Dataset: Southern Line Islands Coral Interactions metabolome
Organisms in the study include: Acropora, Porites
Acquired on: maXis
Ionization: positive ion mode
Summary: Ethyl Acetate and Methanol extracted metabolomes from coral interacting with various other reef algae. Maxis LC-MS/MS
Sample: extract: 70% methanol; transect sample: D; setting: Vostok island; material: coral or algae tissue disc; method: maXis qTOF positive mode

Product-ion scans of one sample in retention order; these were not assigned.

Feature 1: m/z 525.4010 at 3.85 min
{"m_z": [103.0792,159.1027,168.1147,183.1605,199.1095,202.1713,209.1359,247.0933,255.1553,255.1903,288.7484,289.1341,295.2139,317.7450,341.2627,347.9803,388.9184,388.9459,409.2156,413.3451,415.9026,417.9143,424.3805,441.9110,463.9242,468.3333,473.4257,478.2582,483.2553,486.9291,494.4378,501.8924,511.2690,521.3638,523.7116,525.4042], "y": [29,17,20,10,19,28,25,18,16,23,21,19,20,13,16,21,18,15,31,13,20,18,13,26,14,14,18,15,18,18,12,19,16,18,14,100]}

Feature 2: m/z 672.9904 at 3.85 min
{"m_z": [112.0743,154.9574,208.1440,215.1398,231.1456,256.1738,300.2281,415.3547,440.3809,457.0134,462.7887,473.3434,499.9056,503.9547,506.9843,524.4771,536.9355,539.8637,566.3954,575.0497,583.8466,585.1122,585.5697,600.4257,619.6772,631.8461,632.1714,632.7220,633.8774,634.1247,634.2952,639.0513,639.2325,670.4538,671.3766,672.9964], "y": [69,24,57,55,84,29,78,39,82,29,90,100,37,45,65,92,92,76,69,61,63,71,92,37,27,90,61,29,94,65,35,67,45,63,76,98]}

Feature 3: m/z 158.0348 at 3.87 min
{"m_z": [88.9654,97.9786,101.0522,104.9672,106.9845,110.0292,115.9893,116.9585,119.9498,125.0006,128.9389,129.0633,134.0100,134.9702,135.9687,136.9686,143.0137,143.1042,148.9949,152.9889], "y": [19,15,41,39,44,40,37,43,23,55,41,42,67,47,47,55,100,55,53,43]}

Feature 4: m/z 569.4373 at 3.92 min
{"m_z": [183.1444,260.1651,274.2030,282.2139,299.2254,327.2782,346.8117,373.1831,385.9057,396.4124,396.9991,423.8968,433.9137,434.3242,438.8075,449.8420,458.2780,492.3818,505.4259,511.3365,524.9285,525.3619,556.4489,567.4380,569.4332], "y": [11,14,10,10,8,14,8,15,11,17,6,12,13,6,12,11,9,13,12,7,5,12,7,11,100]}

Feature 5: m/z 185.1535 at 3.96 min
{"m_z": [88.9711,98.0495,98.9798,100.9762,101.9749,104.0393,116.9538,117.0034,118.9904,119.9847,120.9776,124.9984,126.9913,128.9638,128.9819,130.9811,134.0077,134.9679,136.9733,138.9910,139.9854,143.0113,148.9876,156.9908,159.0006,166.9707,170.1181,173.0016,175.0192,178.9690], "y": [56,22,100,46,48,12,33,49,50,41,67,46,51,48,50,42,42,40,51,30,36,59,46,47,34,23,39,42,50,38]}

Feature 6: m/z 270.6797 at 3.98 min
{"m_z": [90.9989,98.0788,107.0761,107.1049,109.0771,127.1057,129.0158,136.1104,143.0780,152.9790,166.1231,166.9682,171.1165,172.9780,182.1329,184.1937,188.9597,195.1523,199.1825,202.1402,203.0638,211.0256,212.9586,214.9693,215.1631,219.9574,228.1655,228.2737,231.9877,232.1454,235.0018,248.9020,255.2412,268.2132], "y": [67,67,97,83,97,90,72,47,43,69,66,45,100,67,71,12,52,41,81,76,66,66,60,88,79,45,71,12,66,84,83,45,81,50]}

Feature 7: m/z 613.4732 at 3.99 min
{"m_z": [226.1674,280.2379,285.2616,285.2953,294.2468,302.1696,312.2201,343.1774,360.0314,372.2608,377.1966,383.3176,408.4791,409.2841,427.3051,429.2617,430.9170,432.8550,453.1282,453.4206,461.9413,464.2158,474.0322,479.2381,505.4124,505.9362,506.3974,506.9395,512.2145,513.5128,530.5528,588.0674,607.2734,611.3957,613.4712], "y": [6,10,8,4,9,10,14,8,10,9,9,7,9,6,6,7,1,1,5,10,9,8,8,5,3,7,7,9,12,12,12,10,4,8,100]}

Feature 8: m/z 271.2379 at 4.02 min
{"m_z": [100.9922,109.1228,118.9556,120.1025,121.1233,124.1009,135.9595,144.1107,164.9629,166.1898,167.0350,170.9577,174.1344,179.0569,182.1464,182.9747,183.1390,184.1617,185.1579,197.1650,198.1708,206.1473,208.2130,211.1847,212.1940,213.1981,213.9619,217.0299,226.2075,227.2104,234.9957,246.1087,254.9106,256.2084,263.2111,271.2368], "y": [18,28,22,18,30,27,21,24,23,24,22,21,20,23,14,25,18,32,91,27,100,34,28,24,60,34,22,36,28,41,24,15,16,21,20,41]}

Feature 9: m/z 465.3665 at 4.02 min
{"m_z": [91.0730,177.1602,183.1848,204.1687,227.2254,229.2069,241.1410,243.8127,250.1628,255.8489,269.1767,269.7256,280.1912,299.9523,303.0317,305.2533,319.3098,324.2102,328.9944,330.6501,332.8979,334.9675,337.3261,346.0818,347.9691,351.1547,373.9602,375.9297,397.0071,401.0707,412.3704,414.9289,422.9384,435.3038,448.8842,465.3715], "y": [34,30,49,26,24,27,28,27,24,23,25,29,25,27,40,23,25,25,40,29,24,26,42,25,30,30,27,31,25,25,29,29,25,25,27,100]}

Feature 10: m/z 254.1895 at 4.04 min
{"m_z": [96.9646,98.0811,107.1070,108.1146,121.1167,124.0455,134.9679,155.9525,157.1380,161.0242,161.9930,167.1225,176.9907,182.9586,185.1567,192.0863,195.1272,198.9702,200.9647,205.2480,213.9677,216.9884,217.1326,217.9731,218.9961,219.1964,233.1412,234.1939,234.9990,235.9840,236.9955,238.2996,246.2055,248.1050,252.2197,252.2513], "y": [33,52,35,40,49,32,45,51,33,39,38,43,36,49,36,38,33,100,51,32,37,82,37,43,54,33,48,38,59,36,43,37,42,39,76,35]}

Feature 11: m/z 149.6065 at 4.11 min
{"m_z": [89.0011,98.9781,99.9826,100.9782,106.0856,108.1001,116.9926,117.9872,124.1386,134.9725,142.0513,147.8866], "y": [26,43,36,52,44,100,36,57,34,39,54,6]}

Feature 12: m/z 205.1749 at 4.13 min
{"m_z": [94.0837,101.9647,109.0584,110.9965,113.9320,117.0120,132.1318,133.0784,134.0054,147.9544,148.9827,149.0119,149.1334,150.1219,157.0074,162.1349,166.0205,168.0656,175.0234,176.1390,183.0151,185.0159,195.1606], "y": [56,40,53,18,29,14,21,42,40,52,37,42,37,42,100,33,13,39,46,44,54,41,40]}
